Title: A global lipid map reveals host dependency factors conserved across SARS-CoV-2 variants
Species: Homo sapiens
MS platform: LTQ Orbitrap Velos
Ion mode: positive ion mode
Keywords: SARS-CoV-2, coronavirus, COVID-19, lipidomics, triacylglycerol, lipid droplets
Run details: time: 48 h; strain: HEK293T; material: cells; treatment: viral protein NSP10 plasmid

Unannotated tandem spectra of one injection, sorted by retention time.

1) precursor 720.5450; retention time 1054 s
#mz	I(rel)
184.015	100
184.999	30
186.007	10
596.558	5

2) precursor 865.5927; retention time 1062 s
#mz	I(rel)
335.074	4
339.348	3
535.424	7
583.225	18
601.353	4
678.606	5
679.768	14
680.671	100
712.843	7
740.623	5
764.637	5
767.729	3
777.527	10
780.146	14
789.084	6
807.685	14
821.992	9
827.808	6
829.598	3
847.422	16
848.329	5
862.960	9

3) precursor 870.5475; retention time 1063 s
#mz	I(rel)
95.086	2
120.966	9
168.027	23
265.253	2
266.004	100
605.551	27
627.533	5

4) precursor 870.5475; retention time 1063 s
#mz	I(rel)
265.971	100
605.571	60
606.312	3
627.606	7
725.510	24
772.607	17

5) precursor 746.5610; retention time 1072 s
#mz	I(rel)
184.049	100
185.043	26
186.054	12
388.259	4
461.302	3
463.237	3
622.526	9
687.773	4
746.559	10

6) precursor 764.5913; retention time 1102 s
#mz	I(rel)
95.085	5
104.107	29
116.090	2
129.070	2
134.178	3
139.931	2
184.073	100
287.136	3
324.050	4
339.290	15
389.408	2
395.718	2
402.086	2
500.183	3
504.257	2
527.628	3
623.503	27
643.849	2
666.999	2
737.469	2
746.546	5

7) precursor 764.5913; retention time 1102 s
#mz	I(rel)
184.126	5
450.346	3
579.520	9
623.546	100
706.633	43
746.655	19

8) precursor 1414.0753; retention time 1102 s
#mz	I(rel)
705.984	5
706.613	63
707.591	100
708.600	63
720.603	9
721.602	16
722.554	9
889.673	4
890.664	9
891.747	4
1355.008	7

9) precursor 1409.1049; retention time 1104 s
#mz	I(rel)
703.573	62
706.522	82
717.580	4
720.606	9
886.760	3
888.768	12
889.618	100

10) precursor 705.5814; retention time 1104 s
#mz	I(rel)
184.074	100
185.077	28
186.078	15
639.562	3
645.652	2

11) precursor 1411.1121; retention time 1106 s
#mz	I(rel)
687.004	6
702.951	4
703.737	32
704.680	58
705.635	33
706.671	42
707.633	78
708.690	43
717.685	3
718.643	4
719.771	2
720.547	3
721.634	6
722.742	3
789.775	3
810.888	3
811.891	3
887.780	5
888.816	10
889.721	50
890.703	100
891.786	66

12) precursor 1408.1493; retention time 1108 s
#mz	I(rel)
686.653	6
687.587	4
703.609	55
704.615	100
705.639	54
718.644	5
884.846	3
886.129	9
886.873	41
887.683	70
888.662	49

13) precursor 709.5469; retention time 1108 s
#mz	I(rel)
184.073	100
185.077	39
186.078	34
187.081	3
526.520	6
650.516	5

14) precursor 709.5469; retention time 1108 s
#mz	I(rel)
184.068	100
185.061	49
186.041	31
187.120	5
650.585	19

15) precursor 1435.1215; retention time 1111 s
#mz	I(rel)
685.750	2
703.061	5
703.737	46
704.690	38
717.693	3
718.751	4
732.054	5
732.697	75
733.653	71
746.645	7
747.697	8
914.144	4
915.631	77
916.708	100
1377.122	2

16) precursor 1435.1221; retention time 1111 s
#mz	I(rel)
685.550	2
702.777	3
703.625	62
717.613	4
732.534	90
746.585	10
914.726	14
915.658	100

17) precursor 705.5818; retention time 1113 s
#mz	I(rel)
184.049	2
184.074	100
185.077	28
186.078	13

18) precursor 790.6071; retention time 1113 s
#mz	I(rel)
184.030	54
262.192	7
524.391	5
591.584	11
603.523	4
604.654	5
605.590	30
610.681	8
628.618	3
649.622	34
731.263	3
732.630	100
747.473	5

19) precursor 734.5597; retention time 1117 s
#mz	I(rel)
184.070	100
185.081	27
186.097	11

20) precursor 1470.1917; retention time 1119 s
#mz	I(rel)
720.702	2
732.553	88
733.419	3
735.690	2
737.863	5
738.680	56
746.577	9
835.798	2
914.190	3
915.595	100
916.324	3

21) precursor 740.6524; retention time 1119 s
#mz	I(rel)
184.049	2
184.074	100
185.077	24
186.078	10

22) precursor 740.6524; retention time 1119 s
#mz	I(rel)
184.025	100
185.031	28
186.101	11
599.543	10
721.863	3
722.724	18
740.643	3

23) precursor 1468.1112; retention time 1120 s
#mz	I(rel)
98.985	3
125.001	4
184.074	100
185.077	22
186.078	10
445.980	2
734.565	3

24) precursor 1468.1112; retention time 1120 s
#mz	I(rel)
732.574	35
733.613	86
734.566	100
735.567	67
736.562	23
746.621	4
747.653	7
748.618	13
749.644	14
750.690	2
916.625	6
917.627	5
918.703	7
1408.410	2
1409.193	6

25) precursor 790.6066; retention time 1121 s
#mz	I(rel)
184.091	45
506.446	2
524.397	6
605.598	12
610.545	3
617.593	2
649.514	25
731.204	2
732.556	100

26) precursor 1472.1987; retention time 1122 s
#mz	I(rel)
732.523	56
733.588	73
734.655	42
738.660	43
739.687	58
740.709	36
746.587	5
747.604	9
748.717	4
752.782	4
753.834	5
818.724	2
836.898	5
857.600	2
915.512	56
916.630	100
917.599	58
1106.321	2
1412.911	2

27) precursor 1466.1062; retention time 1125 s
#mz	I(rel)
732.638	65
733.666	100
734.652	54
746.528	7
747.625	13
748.683	7
915.805	2
916.680	6
917.659	4
1407.229	6

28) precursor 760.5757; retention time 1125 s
#mz	I(rel)
184.074	100
185.077	21
186.078	8
577.564	17
701.556	24

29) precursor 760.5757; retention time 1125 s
#mz	I(rel)
184.064	46
185.079	11
186.057	3
577.606	4
701.589	100
702.285	3

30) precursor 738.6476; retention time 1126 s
#mz	I(rel)
184.050	100
185.083	15
721.753	15

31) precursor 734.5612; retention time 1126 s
#mz	I(rel)
184.032	100
185.036	28
186.042	11
350.355	2

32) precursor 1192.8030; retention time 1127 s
#mz	I(rel)
259.158	13
745.514	10
785.512	13
839.202	11
841.592	22
895.724	14
897.729	26
899.832	19
951.628	12
989.711	28
1005.330	7
1006.391	16
1007.596	79
1045.642	50
1061.625	9
1062.837	34
1063.678	55
1101.820	37
1117.397	9
1118.378	16
1119.391	100
1157.785	9

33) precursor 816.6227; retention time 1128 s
#mz	I(rel)
605.776	4
631.621	18
675.567	13
757.001	5
758.610	100

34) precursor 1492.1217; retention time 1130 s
#mz	I(rel)
732.559	64
733.594	96
734.584	44
746.540	8
747.615	14
748.607	5
758.574	67
759.589	100
760.584	62
772.521	11
773.641	17
774.610	10
844.631	3
915.690	4
916.583	4
917.740	3
942.011	3
942.758	7
943.715	4
1432.276	2
1433.171	9

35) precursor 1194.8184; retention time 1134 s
#mz	I(rel)
563.288	34
619.354	44
675.430	72
728.027	16
729.238	100
731.487	98
783.156	8
784.713	79
785.444	76
786.559	5
787.548	19
839.030	7
839.848	22
840.877	73
841.482	55
842.163	6
843.582	18
896.469	41
897.522	41
899.623	19
952.635	5
953.505	14

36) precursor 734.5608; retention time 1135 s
#mz	I(rel)
184.080	100
185.077	31
186.114	13
482.445	4

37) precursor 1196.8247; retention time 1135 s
#mz	I(rel)
219.175	63
220.178	27
415.175	11
563.228	68
564.232	100
565.234	44
619.290	31
620.294	61
621.297	33
675.352	28
676.357	65
677.361	40
730.297	13
731.421	26
732.419	62
733.422	57
788.480	25
789.485	20
844.544	19
845.547	23
900.604	16
901.610	30

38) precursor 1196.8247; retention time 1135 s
#mz	I(rel)
563.253	19
564.281	19
619.339	17
620.329	28
675.415	29
676.431	42
728.668	21
729.386	49
730.319	63
731.421	50
732.469	61
733.449	22
785.086	96
786.306	100
787.372	35
840.490	26
841.377	65
842.367	100
843.477	26
897.553	42
898.534	45
954.364	17

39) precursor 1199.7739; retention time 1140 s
#mz	I(rel)
899.628	9
900.649	10
921.652	100
922.648	74
923.633	15

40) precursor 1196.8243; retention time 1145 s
#mz	I(rel)
564.325	19
620.295	25
675.368	20
676.386	42
729.063	41
730.168	77
731.316	57
732.444	60
733.455	27
785.338	65
786.320	100
787.351	41
788.538	17
841.125	46
841.778	31
842.384	87
843.346	39
844.404	19
897.636	30
898.464	48
899.427	28
900.496	18

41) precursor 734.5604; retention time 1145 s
#mz	I(rel)
184.017	100
185.045	28
186.123	12
478.248	2
734.569	4

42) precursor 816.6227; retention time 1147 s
#mz	I(rel)
630.649	3
631.603	42
675.717	10
734.542	2
756.575	2
758.591	100
773.661	4

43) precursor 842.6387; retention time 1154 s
#mz	I(rel)
219.226	3
655.764	3
657.634	18
701.673	4
782.616	4
783.723	12
784.626	100
785.428	3
796.620	2

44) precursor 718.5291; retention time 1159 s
#mz	I(rel)
575.601	11
576.726	18
577.605	100
578.276	4

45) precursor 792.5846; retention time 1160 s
#mz	I(rel)
184.045	100
185.038	20
186.048	4
481.365	3
550.392	5
551.393	11
552.512	3
733.500	9

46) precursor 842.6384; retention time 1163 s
#mz	I(rel)
464.348	4
560.404	3
586.403	4
655.749	6
656.705	3
657.626	27
659.613	18
688.624	3
701.599	80
741.654	4
744.642	2
760.525	17
782.628	17
783.538	80
784.642	100

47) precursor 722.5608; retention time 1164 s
#mz	I(rel)
184.074	100
185.077	27
186.078	13
722.555	7

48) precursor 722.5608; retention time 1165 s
#mz	I(rel)
184.043	100
185.038	34
186.135	10
598.642	11
705.667	3

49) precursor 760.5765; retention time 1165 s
#mz	I(rel)
184.074	100
185.077	22
186.078	9

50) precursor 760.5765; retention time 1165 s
#mz	I(rel)
184.087	100
185.062	24
186.074	7
478.268	2
701.673	5

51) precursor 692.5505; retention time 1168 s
#mz	I(rel)
184.074	100
185.077	26
186.078	10
692.553	10

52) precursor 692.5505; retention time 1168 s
#mz	I(rel)
184.019	100
185.027	33
186.048	12
451.347	5
452.349	3
551.626	2

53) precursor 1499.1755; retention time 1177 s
#mz	I(rel)
746.638	100
747.621	4
752.784	11
753.678	95
754.317	4
760.629	15
767.629	15
929.655	6
936.787	5
1440.266	5

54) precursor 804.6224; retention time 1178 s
#mz	I(rel)
184.059	5
605.742	100
619.643	21
631.702	15
663.638	19
745.671	12
746.656	64
747.394	2
761.468	7

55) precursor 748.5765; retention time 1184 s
#mz	I(rel)
184.074	100
185.077	25
186.078	10
385.274	2

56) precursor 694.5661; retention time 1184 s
#mz	I(rel)
184.074	100
185.077	26
186.078	12

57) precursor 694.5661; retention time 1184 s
#mz	I(rel)
183.999	100
185.013	29
186.020	14

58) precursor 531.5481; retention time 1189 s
#mz	I(rel)
105.001	5
259.312	12
271.313	100
289.324	20
324.035	3
330.942	2
469.186	2

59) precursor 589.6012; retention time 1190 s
#mz	I(rel)
147.196	5
233.198	22
243.148	8
261.138	9
265.279	38
277.327	19
307.320	23
321.362	4
335.317	11
339.406	6
477.239	6
487.555	19
513.706	92
514.361	19
531.587	100
532.715	8
533.448	35
553.758	11
571.578	6

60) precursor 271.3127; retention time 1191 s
#mz	I(rel)
78.970	12
110.041	6
112.136	31
121.142	100
135.126	95

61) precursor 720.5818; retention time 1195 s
#mz	I(rel)
184.074	100
185.077	26
186.078	11

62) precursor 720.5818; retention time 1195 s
#mz	I(rel)
184.056	100
185.053	28
186.116	12
677.531	4

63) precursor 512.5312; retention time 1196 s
#mz	I(rel)
93.070	3
199.849	3
203.909	3
210.163	4
242.249	9
257.220	3
258.306	10
270.156	4
270.307	100
271.314	24
273.823	3
288.316	28
289.323	44
291.160	4
309.822	4
330.323	4
494.525	10
495.526	4
512.532	38
